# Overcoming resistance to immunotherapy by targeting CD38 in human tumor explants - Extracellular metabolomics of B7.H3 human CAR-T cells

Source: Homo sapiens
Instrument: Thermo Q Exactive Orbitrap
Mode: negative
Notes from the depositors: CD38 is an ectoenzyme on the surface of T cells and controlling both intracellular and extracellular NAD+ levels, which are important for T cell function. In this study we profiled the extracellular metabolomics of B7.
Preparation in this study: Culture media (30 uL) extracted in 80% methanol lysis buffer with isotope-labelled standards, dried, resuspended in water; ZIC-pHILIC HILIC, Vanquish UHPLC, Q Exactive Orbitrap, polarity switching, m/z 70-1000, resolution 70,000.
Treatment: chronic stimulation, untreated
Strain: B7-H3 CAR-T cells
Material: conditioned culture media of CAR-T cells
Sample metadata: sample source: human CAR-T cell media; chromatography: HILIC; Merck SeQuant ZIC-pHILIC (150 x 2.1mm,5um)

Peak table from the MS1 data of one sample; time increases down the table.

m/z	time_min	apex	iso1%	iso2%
387.056	7.75	3.8e5	-	-
224.002	7.75	3.4e5	-	-
245.114	7.75	3.0e5	-	-
460.090	7.77	5.8e5	-	-
212.023	7.77	2.6e5	-	-
405.079	7.78	7.4e5	-	-
294.009	7.78	6.5e5	-	-
371.986	7.78	4.9e5	-	-
196.061	7.78	3.0e5	-	-
304.047	7.80	1.8e6	-	-
135.045	7.80	1.6e6	10	-
300.039	7.80	1.3e6	-	-
194.905	7.80	8.4e5	-	-
364.000	7.80	7.7e5	-	-
303.051	7.80	4.8e5	-	-
163.112	7.80	3.8e5	-	-
322.077	7.80	3.2e5	-	-
122.975	7.80	3.1e5	-	-
123.902	7.80	3.0e5	-	-
381.078	7.82	2.4e6	-	-
170.996	7.82	1.4e6	-	-
364.052	7.82	5.5e5	-	-
330.046	7.82	3.6e5	-	-
382.062	7.84	9.7e5	17	-
573.075	7.84	6.7e5	21	-
360.011	7.84	5.9e5	-	-
402.085	7.84	4.9e5	-	-
222.098	7.84	4.0e5	-	-
438.984	7.84	2.5e5	-	-
397.042	7.86	3.9e5	-	-
261.108	7.86	3.4e5	-	-
127.040	7.86	2.8e5	-	-
233.030	7.88	2.0e6	9	-
448.114	7.88	1.4e6	-	-
231.062	7.88	1.4e6	-	-
439.089	7.88	1.1e6	16	-
227.078	7.88	6.3e5	-	-
397.115	7.88	6.0e5	-	-
362.007	7.88	3.4e5	-	-
351.140	7.88	3.1e5	-	-
491.084	7.88	3.0e5	-	-
394.100	7.88	2.7e5	-	-
422.082	7.88	2.5e5	-	-
213.051	7.90	2.0e6	-	-
187.024	7.90	1.8e6	-	-
131.018	7.90	1.2e6	-	-
549.055	7.90	9.0e5	38	-
235.045	7.90	6.2e5	-	-
572.078	7.90	4.9e5	-	-
229.035	7.90	4.5e5	-	-
371.045	7.90	4.1e5	-	-
530.167	7.90	3.4e5	-	-
438.093	7.90	2.8e5	-	-
481.117	7.92	9.5e5	-	-
307.083	7.92	6.5e5	-	-
548.058	7.92	4.5e5	-	-
476.869	7.92	4.5e5	80	-
382.081	7.92	4.1e5	-	-
403.116	7.92	3.9e5	-	-
110.024	7.92	3.9e5	-	-
480.100	7.92	3.5e5	-	-
200.986	7.92	3.0e5	-	-
531.127	7.92	2.7e5	-	-
335.078	7.92	2.6e5	-	-
421.079	7.94	1.6e6	-	-
76.970	7.94	1.4e6	-	-
465.105	7.94	5.8e5	-	-
420.082	7.94	5.3e5	-	-
480.119	7.94	5.1e5	-	-
571.075	7.94	4.9e5	-	-
406.079	7.94	4.9e5	-	-
349.077	7.94	4.5e5	-	-
288.052	7.94	4.3e5	-	-
423.094	7.94	4.0e5	-	-
393.102	7.94	3.9e5	-	-
377.072	7.94	3.4e5	-	-
715.809	7.94	2.8e5	76	-
451.111	7.94	2.7e5	-	-
435.095	7.94	2.7e5	-	-
377.088	7.96	2.3e6	-	-
471.078	7.96	2.2e6	18	-
282.033	7.96	1.6e6	-	-
151.996	7.96	1.5e6	-	-
317.051	7.96	9.5e5	-	-
218.030	7.96	7.4e5	-	-
463.092	7.96	6.0e5	-	-
103.999	7.96	5.9e5	-	-
289.960	7.96	5.4e5	-	-
566.135	7.96	4.5e5	-	-
320.079	7.96	4.3e5	-	-
829.112	7.96	4.3e5	-	-
396.083	7.96	4.2e5	-	-
115.020	7.96	4.0e5	-	-
257.030	7.96	3.9e5	-	-
290.051	7.96	3.9e5	-	-
657.151	7.96	3.4e5	-	-
309.063	7.96	2.5e5	-	-
468.103	7.98	2.0e6	-	-
149.045	7.98	1.3e6	-	-
367.124	7.98	1.3e6	-	-
364.069	7.98	9.8e5	-	-
349.058	7.98	9.8e5	-	-
162.040	7.98	9.1e5	-	-
350.089	7.98	8.1e5	-	-
96.977	7.98	7.9e5	-	-
234.061	7.98	7.4e5	-	-
481.100	7.98	7.3e5	29	-
422.111	7.98	7.1e5	-	-
187.041	7.98	7.0e5	-	-
180.059	7.98	6.6e5	-	-
434.110	7.98	6.0e5	-	-
553.160	7.98	6.0e5	-	-
116.928	7.98	4.8e5	-	-
419.034	7.98	4.6e5	-	-
190.044	7.98	4.1e5	-	-
375.091	7.98	3.7e5	-	-
444.085	7.98	3.4e5	-	-
348.062	7.98	3.4e5	-	-
306.100	7.98	2.9e5	-	-
327.037	7.98	2.9e5	-	-
72.993	7.98	2.9e5	-	-
391.068	7.98	2.8e5	-	-
617.089	7.98	2.8e5	-	-
478.100	7.98	2.6e5	-	-
277.073	8.00	1.8e6	12	-
378.072	8.00	1.6e6	-	-
445.082	8.00	1.2e6	27	-
205.052	8.00	1.1e6	-	-
547.167	8.00	9.3e5	-	-
291.083	8.00	4.7e5	-	-
389.167	8.00	3.4e5	-	-
365.090	8.00	3.0e5	-	-
242.051	8.00	2.9e5	-	-
743.207	8.00	2.9e5	-	-
131.035	8.01	2.0e6	-	-
215.032	8.01	1.7e6	-	-
293.051	8.01	1.4e6	-	-
337.094	8.01	1.4e6	17	-
153.016	8.01	1.2e6	-	-
95.980	8.01	1.1e6	-	-
269.087	8.01	6.7e5	-	-
217.029	8.01	5.7e5	-	-
284.039	8.01	5.5e5	-	-
135.945	8.01	5.2e5	-	-
308.098	8.01	4.5e5	-	-
276.077	8.01	4.3e5	-	-
126.998	8.01	4.2e5	-	-
91.778	8.01	4.1e5	-	-
336.098	8.01	3.4e5	-	-
209.030	8.01	3.4e5	-	-
359.119	8.01	3.2e5	-	-
392.080	8.01	3.1e5	-	-
453.105	8.01	2.8e5	-	-
437.110	8.01	2.8e5	-	-
154.051	8.01	2.6e5	-	-
348.074	8.03	2.2e6	-	-
394.079	8.03	1.9e6	13	-
397.079	8.03	1.5e6	-	-
85.029	8.03	1.4e6	-	-
189.051	8.03	1.2e6	-	-
278.981	8.03	9.9e5	-	-
347.078	8.03	6.1e5	-	-
127.999	8.03	5.5e5	-	-
206.030	8.03	4.5e5	-	-
353.156	8.03	3.8e5	-	-
253.092	8.03	3.5e5	-	-
632.060	8.03	3.3e5	-	-
132.018	8.03	3.2e5	-	-
283.068	8.03	3.1e5	-	-
334.094	8.03	2.9e5	-	-
352.105	8.05	2.2e6	16	-
359.042	8.05	1.6e6	16	-
492.103	8.05	1.5e6	-	-
616.086	8.05	1.1e6	-	-
470.082	8.05	1.0e6	-	-
395.099	8.05	7.8e5	-	-
97.029	8.05	5.8e5	-	-
580.130	8.05	5.7e5	-	-
83.014	8.05	5.7e5	-	-
100.040	8.05	5.6e5	-	-
127.008	8.05	4.9e5	-	-
371.082	8.05	3.1e5	-	-
447.095	8.05	2.8e5	-	-
272.088	8.07	2.0e6	13	-
393.083	8.07	6.3e5	-	-
351.109	8.07	5.6e5	-	-
351.057	8.07	5.2e5	-	-
358.046	8.07	4.8e5	-	-
499.141	8.07	4.0e5	-	-
200.104	8.07	3.7e5	-	-
482.132	8.07	2.8e5	-	-
148.991	8.07	2.7e5	-	-
153.067	8.09	1.5e6	11	-
450.104	8.09	1.5e6	-	-
262.056	8.09	1.4e6	-	-
396.095	8.09	8.4e5	-	-
511.110	8.09	8.2e5	31	-
511.127	8.09	7.7e5	-	-
411.094	8.09	6.4e5	-	-
510.129	8.09	6.4e5	-	-
